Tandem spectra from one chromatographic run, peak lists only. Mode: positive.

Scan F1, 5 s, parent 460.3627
m/z (Th)  RA
299.205  100
271.174  69
327.236  53
355.268  24
127.105  13
299.167  13
155.136  10
57.069  7
355.228  6
363.282  6
89.054  4
355.255  4
383.296  3
99.075  3

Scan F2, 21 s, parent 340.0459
m/z (Th)  RA
179.040  100
177.044  38
181.037  32
71.039  14
88.065  13
73.036  8
90.061  8
287.044  8
232.044  6
234.040  5
285.047  5
196.067  4
105.090  3
126.038  3

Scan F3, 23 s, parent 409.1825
m/z (Th)  RA
409.184  100
244.952  22
112.895  21
268.997  12
268.833  9
114.892  8
310.845  7
186.996  6
276.906  5
212.869  5
104.992  5
260.924  3
136.941  2
212.962  2

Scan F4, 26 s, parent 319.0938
m/z (Th)  RA
319.094  100
138.938  22
136.940  14
220.940  11
218.942  6
236.913  4
274.913  4
94.930  2
259.126  1
176.935  1
160.897  1
176.875  1
220.905  1
237.145  1

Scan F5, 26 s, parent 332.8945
m/z (Th)  RA
136.940  100
234.918  98
332.894  18
168.949  6
138.921  2
188.931  2

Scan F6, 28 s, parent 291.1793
m/z (Th)  RA
209.111  100
257.986  49
230.075  35
173.079  20
160.988  19
133.104  13
155.067  10
150.980  9

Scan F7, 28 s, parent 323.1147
m/z (Th)  RA
323.118  100
262.983  51
104.995  13
136.946  12
136.978  9
263.125  7
180.985  7
278.995  7
241.112  6
80.950  5

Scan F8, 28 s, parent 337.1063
m/z (Th)  RA
337.103  100
254.911  29
279.092  19
96.924  14
277.017  6
255.151  6
138.941  5
268.009  3

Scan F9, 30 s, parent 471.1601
m/z (Th)  RA
471.159  100
345.025  4
389.141  4
364.886  4
176.873  3
263.014  3
427.020  3
411.175  3
384.983  3
307.142  2
302.976  2
160.898  2
373.081  2
373.155  2

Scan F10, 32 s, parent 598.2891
m/z (Th)  RA
212.119  100
212.018  26
387.181  13
410.165  11
195.123  9
409.160  8
425.138  8
404.207  6
598.297  5
426.135  5
184.171  5
212.143  5
426.154  3
581.400  3

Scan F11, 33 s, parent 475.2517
m/z (Th)  RA
88.114  100
59.063  50
89.116  22
387.180  17
60.065  12
256.961  10
409.157  10
414.946  9
88.078  7
105.071  7
414.956  6
355.084  5
409.176  4
135.078  3

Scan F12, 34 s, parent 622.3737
m/z (Th)  RA
622.371  100
219.174  83
387.181  50
404.205  30
415.215  10
267.125  6
105.071  5
369.171  5
121.068  4
409.164  3
432.245  2
605.220  2
587.273  2
562.049  2

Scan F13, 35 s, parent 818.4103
m/z (Th)  RA
415.212  100
432.239  46
387.181  26
818.410  18
404.207  15
119.086  11
281.139  6
135.081  3

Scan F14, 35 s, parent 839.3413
m/z (Th)  RA
453.167  100
425.136  25
839.339  12

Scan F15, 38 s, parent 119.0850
m/z (Th)  RA
119.088  100
91.055  45
77.041  20
59.052  17
104.062  17
117.072  14
103.056  12
115.056  9
65.041  9
60.052  7
78.049  7
77.054  5
93.072  4
51.025  4

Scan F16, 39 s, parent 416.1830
m/z (Th)  RA
119.087  100
120.090  62
135.082  6
136.085  4
91.056  3
282.143  3
117.071  2

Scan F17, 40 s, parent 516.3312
m/z (Th)  RA
516.331  100
102.129  85
355.284  70
327.253  35
127.113  6
60.083  2
155.141  2
417.223  2
57.073  2

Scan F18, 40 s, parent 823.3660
m/z (Th)  RA
437.194  100
823.364  32
409.164  10

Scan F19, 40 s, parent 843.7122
m/z (Th)  RA
453.167  100
437.201  26
456.160  21
455.180  19
429.318  15
429.185  13
457.191  11
429.160  8
455.159  5

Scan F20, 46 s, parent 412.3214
m/z (Th)  RA
395.303  100
283.179  51
177.113  23
278.139  22
394.202  17
89.061  11
352.180  9
133.091  8
325.286  6
201.185  5
71.089  5
57.073  4
200.115  3
195.121  3

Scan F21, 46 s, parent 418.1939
m/z (Th)  RA
119.087  100
120.090  83
121.095  32
133.066  27
136.083  25
135.082  22
383.316  9
134.069  8
283.157  7
229.187  7
401.201  7
267.119  5
256.964  5
243.184  5

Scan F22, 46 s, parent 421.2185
m/z (Th)  RA
421.221  100
287.143  22
153.072  11
338.969  8
185.102  4
243.121  3
262.985  2
125.054  1
287.165  1
256.969  1

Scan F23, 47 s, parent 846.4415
m/z (Th)  RA
415.212  100
432.239  29
119.087  10
846.443  10
281.139  7
135.081  3

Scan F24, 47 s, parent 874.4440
m/z (Th)  RA
443.207  100
460.265  100
460.234  74
415.211  72
453.163  23
432.239  13
459.179  13
119.087  11
752.087  5
281.140  4
417.230  3
429.235  3
429.221  3
460.302  3

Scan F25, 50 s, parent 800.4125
m/z (Th)  RA
415.213  100
369.183  57
386.211  29
432.239  25
800.418  16
313.120  12
119.086  10
281.139  6
135.081  2

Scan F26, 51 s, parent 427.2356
m/z (Th)  RA
427.236  100
59.063  40
344.985  5
262.978  4
283.187  2
291.072  1

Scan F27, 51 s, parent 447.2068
m/z (Th)  RA
447.208  100
430.225  36
353.187  21
120.088  15
391.146  15
297.125  13
430.252  12
416.218  11
165.031  9
119.087  9
134.107  7
136.089  6
135.082  4
133.099  4

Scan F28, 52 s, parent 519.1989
m/z (Th)  RA
437.193  100
459.175  25
519.196  21
416.216  10
502.291  10
119.085  4
415.213  3

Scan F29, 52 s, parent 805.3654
m/z (Th)  RA
437.194  100
805.374  24
391.176  10

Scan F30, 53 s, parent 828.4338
m/z (Th)  RA
414.229  100
397.202  87
415.211  23
119.086  19
263.127  17
828.433  16
432.241  13
437.188  5
438.195  2
247.127  2

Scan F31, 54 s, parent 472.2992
m/z (Th)  RA
472.302  100
88.114  78
454.262  21
412.213  17
278.138  16
455.345  14
133.063  9
455.246  8
446.320  8
321.174  7
260.121  7
412.173  6
102.129  6
303.158  5

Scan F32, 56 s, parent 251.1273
m/z (Th)  RA
133.067  100
149.024  17
105.069  17
149.062  6
130.975  5
177.056  4
91.054  2

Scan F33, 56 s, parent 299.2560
m/z (Th)  RA
281.247  100
130.938  63
187.000  50
135.115  31
263.244  31
243.063  23
83.087  18
245.227  16
123.115  16
96.952  16
180.974  15
109.100  15
57.074  11
281.051  11

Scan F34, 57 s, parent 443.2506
m/z (Th)  RA
443.257  100
59.063  65
357.015  9
119.089  9
339.004  8
147.119  7
338.995  5
100.111  3
120.088  2
101.110  2

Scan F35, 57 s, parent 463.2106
m/z (Th)  RA
463.210  100
59.064  34
422.183  21
446.234  8
381.104  5
298.960  4
446.214  4
203.961  3
421.176  2
220.968  2
403.202  1

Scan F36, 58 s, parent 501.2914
m/z (Th)  RA
59.063  100
419.189  91
441.119  48
440.963  36
445.176  24
415.225  23
102.128  23
119.090  12
334.908  10
133.066  10
69.049  7

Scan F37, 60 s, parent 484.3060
m/z (Th)  RA
484.306  100
88.113  54
327.201  13
467.361  7
102.128  2
89.060  2
467.256  2
251.126  2
69.047  2
100.113  2
119.084  2
133.085  1
283.187  1

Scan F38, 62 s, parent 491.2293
m/z (Th)  RA
491.231  100
59.062  15
474.159  5
304.951  3
264.948  2
371.044  2
464.855  2
201.144  2
328.251  1
119.085  1
388.196  1

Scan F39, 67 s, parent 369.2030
m/z (Th)  RA
278.094  100
352.165  32
306.955  26
262.876  24
234.062  23
219.106  22
219.139  22
201.127  21
194.065  21
119.086  20
193.065  16
133.071  13
135.085  9
59.064  9

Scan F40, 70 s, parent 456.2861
m/z (Th)  RA
456.286  100
156.138  21
59.063  15
397.207  6
88.115  4
98.099  3
439.367  3
60.065  2
133.065  2
263.125  1
256.962  1
397.175  1
135.079  1
119.082  1

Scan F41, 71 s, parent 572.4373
m/z (Th)  RA
383.316  100
572.436  71
411.347  41
555.405  29
355.286  24
415.251  8
155.143  5
102.129  5
133.086  4
89.061  4
555.293  2
177.114  2

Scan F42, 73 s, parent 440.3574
m/z (Th)  RA
440.358  100
423.331  94
273.146  80
289.143  34
133.066  27
133.085  14
283.174  12
89.061  10
198.982  10
229.216  9
123.083  8
423.227  8
177.113  6
95.046  6

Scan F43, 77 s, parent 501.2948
m/z (Th)  RA
501.295  100
59.063  35
419.196  6
59.081  6
419.170  6
336.915  3
104.991  3
374.974  3
357.007  3

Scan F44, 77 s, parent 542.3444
m/z (Th)  RA
371.229  100
542.342  58
525.396  44
525.182  43
482.163  18
133.086  17
221.136  15
89.060  12
88.115  12
283.175  11
100.114  9
481.935  6
177.110  5
177.121  5

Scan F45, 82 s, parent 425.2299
m/z (Th)  RA
133.066  100
291.155  68
190.983  33
187.113  23
141.087  22
239.151  10
231.099  10
89.063  10
362.930  6
320.919  6
289.097  6

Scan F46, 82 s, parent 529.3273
m/z (Th)  RA
529.329  100
425.136  11
469.153  10
59.063  10

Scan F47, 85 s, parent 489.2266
m/z (Th)  RA
489.226  100
59.063  47
328.259  29
327.254  28
416.214  20
472.280  14
119.088  6
120.087  5
415.229  4
383.154  4
127.117  4
281.135  3
135.073  3
105.073  3

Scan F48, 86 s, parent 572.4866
m/z (Th)  RA
383.312  100
572.482  85
411.343  45
355.283  24
383.358  14
155.141  11
327.257  11
299.215  6
102.127  4
183.171  2
71.093  2

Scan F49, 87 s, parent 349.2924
m/z (Th)  RA
267.164  100
285.176  41
128.953  11
195.134  11
308.192  10
291.232  3
289.150  3

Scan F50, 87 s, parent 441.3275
m/z (Th)  RA
441.322  100
348.721  69
340.207  56
380.970  30
119.084  24
318.980  16
221.139  13
59.061  12
59.071  10
123.116  10
177.109  9
380.949  9
73.034  4
133.082  3

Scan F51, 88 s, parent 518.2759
m/z (Th)  RA
518.279  100
88.112  60
356.290  49
357.288  47
328.257  41
469.257  35
327.252  28
355.284  25
119.084  21
357.235  18
329.252  18
421.347  14
357.300  13
501.281  12

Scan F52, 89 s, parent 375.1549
m/z (Th)  RA
157.102  100
375.159  85
142.078  60
256.963  48
173.054  45
225.087  25
129.067  24
141.073  11
316.002  11
229.931  10
142.098  9
182.012  6
173.072  6
274.977  5

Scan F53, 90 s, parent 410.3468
m/z (Th)  RA
410.349  100
393.322  66
239.148  58
350.166  46
268.168  21
89.061  16
239.159  12
133.080  10
151.038  7
267.162  7
199.204  6
177.114  6
88.116  5
267.179  5

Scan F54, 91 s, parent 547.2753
m/z (Th)  RA
547.279  100
530.372  17
59.063  13
404.238  11
383.143  10
119.086  8
425.155  7
443.184  7
401.148  6
427.161  4
292.234  4
530.270  4
291.247  4
133.090  3

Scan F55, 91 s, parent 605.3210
m/z (Th)  RA
605.318  100
59.063  11
564.189  2
443.159  1
425.136  1
483.088  1

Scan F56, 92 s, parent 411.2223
m/z (Th)  RA
59.063  100
149.095  46
394.330  45
277.142  41
207.096  33
187.075  22
240.156  20
376.285  13
147.088  12
107.086  10
221.120  10
135.084  6

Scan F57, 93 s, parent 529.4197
m/z (Th)  RA
59.062  100
469.147  32
59.072  26
443.191  13
409.172  9
425.190  6

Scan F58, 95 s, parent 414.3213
m/z (Th)  RA
397.296  100
271.152  62
414.327  49
291.227  14
121.066  10
88.113  8
165.089  7
165.099  5
119.088  4
71.087  4
209.123  4
353.954  4
183.096  4
177.113  4

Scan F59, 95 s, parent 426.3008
m/z (Th)  RA
88.112  100
318.193  34
195.111  18

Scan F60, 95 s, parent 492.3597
m/z (Th)  RA
475.297  100
363.172  92
307.106  61
419.241  52
492.365  43
251.043  39
475.266  22
363.188  13
133.088  12
475.327  11
392.742  10
384.230  10
384.246  10
419.213  7

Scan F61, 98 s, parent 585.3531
m/z (Th)  RA
585.352  100
59.063  17
171.150  14
113.095  7
437.195  4
372.236  4
473.305  3
288.960  2
502.966  2
473.263  2
371.229  2
133.088  1

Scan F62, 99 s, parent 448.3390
m/z (Th)  RA
431.210  100
340.211  23
448.338  23
348.724  21
89.063  8
133.085  7
225.064  6
177.112  6
225.043  6
221.138  4
140.982  3
371.217  3
271.188  2

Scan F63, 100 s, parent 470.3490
m/z (Th)  RA
285.182  100
284.180  87
453.368  75
470.354  56
89.061  45
133.086  45
362.224  41
283.173  29
370.736  28
177.117  28
134.089  14
283.187  14
179.115  13
155.097  9

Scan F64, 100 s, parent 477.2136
m/z (Th)  RA
435.167  100
229.001  64
477.213  57
183.040  30
165.029  14
379.110  11
379.099  7
417.157  7
117.011  7
147.018  4
417.187  3

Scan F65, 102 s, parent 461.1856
m/z (Th)  RA
461.187  100
433.154  56
405.120  32
401.147  21
377.087  20
281.183  13
341.208  11
433.177  8
223.059  8
321.032  8
244.994  8
147.113  6
279.119  6
298.946  5

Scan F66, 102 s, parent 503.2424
m/z (Th)  RA
503.242  100
119.084  32
443.230  14
59.062  13
420.959  10
420.974  10
105.072  10
416.229  7
328.248  6
88.110  4
383.198  3
338.965  3
339.002  3

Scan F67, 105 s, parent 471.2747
m/z (Th)  RA
471.279  100
119.087  78
415.212  55
135.083  33
286.180  17
89.058  12
134.089  10
362.737  6
302.968  3
133.084  2
119.157  2

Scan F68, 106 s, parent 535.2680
m/z (Th)  RA
535.267  100
59.063  27
414.952  14
256.962  8
477.219  6
432.962  6
274.986  3
435.164  2
368.221  1
518.212  1
430.890  1
372.950  1
88.113  1
328.286  1

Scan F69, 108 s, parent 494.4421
m/z (Th)  RA
494.439  100
477.218  97
88.113  68
435.167  64
229.000  41
379.111  20
183.042  17
435.286  12
421.244  10
165.031  9
350.238  9
86.097  9
283.170  8
438.191  8

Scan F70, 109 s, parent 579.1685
m/z (Th)  RA
579.168  100
549.154  52
117.011  11
433.152  5
432.996  4
561.256  4
335.176  3
279.113  3
456.846  3
549.200  3
414.985  3
458.975  3
445.202  3
410.853  3

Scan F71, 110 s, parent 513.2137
m/z (Th)  RA
457.151  100
513.212  52
250.985  13
185.078  7
457.184  6
393.164  4
186.078  3
133.087  3

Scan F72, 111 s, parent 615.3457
m/z (Th)  RA
415.254  100
416.257  86
615.343  76
133.086  34
177.112  18
89.062  17
598.469  15
221.137  8
134.090  8
59.063  6
178.116  6
372.233  5
327.200  4
371.229  4

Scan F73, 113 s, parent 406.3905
m/z (Th)  RA
88.113  100
406.384  53
223.063  29
371.248  20
281.051  14
297.086  14
207.033  11
355.074  10
389.112  9
225.046  8
149.048  8
371.302  6
225.040  6
167.051  5

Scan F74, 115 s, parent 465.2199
m/z (Th)  RA
235.147  100
331.145  62
237.164  33
220.124  25
223.150  14
281.109  12
197.071  11
167.061  9
313.141  8
119.087  7
299.112  6
131.087  6
149.048  6
225.066  6

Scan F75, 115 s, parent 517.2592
m/z (Th)  RA
356.288  100
355.279  63
327.251  53
328.256  51
517.258  47
458.301  47
328.286  19
127.113  16
414.273  15
119.085  12
155.147  10
161.019  8
184.074  8
128.116  6

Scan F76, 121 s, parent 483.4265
m/z (Th)  RA
283.175  100
284.178  93
466.381  49
133.085  31
89.061  22
177.112  15
134.089  11
178.115  7
90.064  4
239.149  4
195.121  3
240.151  2

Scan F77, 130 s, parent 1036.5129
m/z (Th)  RA
531.274  100
548.300  46
1036.507  26
397.202  6
119.085  4
411.182  3
307.119  2

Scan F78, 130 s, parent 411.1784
m/z (Th)  RA
411.181  100
133.064  58
227.178  22
222.899  13
328.178  11
327.059  11
222.795  9
277.111  7
246.971  7
111.046  4
169.102  3

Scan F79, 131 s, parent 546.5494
m/z (Th)  RA
356.283  100
529.256  65
357.295  56
385.323  33
384.320  29
291.230  26
355.297  21
383.305  18
511.273  17
484.164  12
329.250  10
121.070  6
529.371  4
127.112  2

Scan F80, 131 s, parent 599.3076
m/z (Th)  RA
599.315  100
531.274  82
119.086  22
69.047  11
582.236  10
397.203  10
263.128  9
539.170  8
493.176  8
495.151  8
411.185  7
219.173  5
133.064  4
307.120  3

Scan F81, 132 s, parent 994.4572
m/z (Th)  RA
489.216  100
994.451  49
433.154  46
506.243  36
377.091  18
865.303  17
977.429  15
921.364  11
321.029  3

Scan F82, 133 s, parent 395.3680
m/z (Th)  RA
195.123  100
378.330  95
196.125  66
133.086  22
89.061  20
134.090  9
295.194  6
313.167  6
177.111  6
354.233  4
151.096  4
90.064  4
178.115  4
335.187  4

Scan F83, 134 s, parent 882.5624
m/z (Th)  RA
394.352  100
377.327  66
533.279  39
532.278  34
195.123  29
531.273  16
548.305  13
549.301  12
550.308  12
882.572  7
398.201  5
350.317  5
119.085  4
151.098  3

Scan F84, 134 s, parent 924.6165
m/z (Th)  RA
394.351  100
377.326  52
195.122  26
924.619  12
531.270  5
548.305  2

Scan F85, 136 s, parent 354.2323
m/z (Th)  RA
295.195  100
354.232  43
313.207  42
337.309  4
103.074  4
211.131  3
336.237  3
313.174  3
296.204  3

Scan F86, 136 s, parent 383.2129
m/z (Th)  RA
301.213  100
119.085  47
323.180  25
211.054  25
135.024  22
283.142  19
147.082  16
147.122  15
83.048  12
161.137  12
327.127  11
177.032  9
57.075  8
325.290  7

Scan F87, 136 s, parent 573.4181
m/z (Th)  RA
573.417  100
453.183  49
471.192  25
384.315  12
383.313  6
317.177  6
256.969  5
513.222  4
532.165  3
471.217  3
532.183  2
513.141  2
317.189  2
412.345  1

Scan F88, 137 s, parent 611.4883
m/z (Th)  RA
551.434  100
295.195  94
313.205  40
355.217  14
569.453  9
569.432  6
373.230  5
553.260  4
594.388  2
355.267  2

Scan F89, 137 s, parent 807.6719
m/z (Th)  RA
551.434  100
295.194  46
807.669  38
569.438  33
313.207  25
747.387  18
490.168  10
687.335  6
765.400  4
747.444  4
649.407  3

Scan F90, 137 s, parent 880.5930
m/z (Th)  RA
531.276  100
548.301  43
880.588  21
350.329  14
397.199  9
333.298  7
119.086  6
151.096  5
411.181  4
307.118  3
263.132  3
133.065  3

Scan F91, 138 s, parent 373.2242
m/z (Th)  RA
295.195  100
271.940  29
313.206  27
355.218  23
356.115  8
356.227  8
357.068  6
373.219  4
332.196  4

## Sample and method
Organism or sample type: Homo sapiens
Study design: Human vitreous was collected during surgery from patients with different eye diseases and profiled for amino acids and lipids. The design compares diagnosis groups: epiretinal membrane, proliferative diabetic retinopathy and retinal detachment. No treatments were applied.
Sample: method: positive mode; clinical group: epiretinal membrane; material: vitreous body
Study: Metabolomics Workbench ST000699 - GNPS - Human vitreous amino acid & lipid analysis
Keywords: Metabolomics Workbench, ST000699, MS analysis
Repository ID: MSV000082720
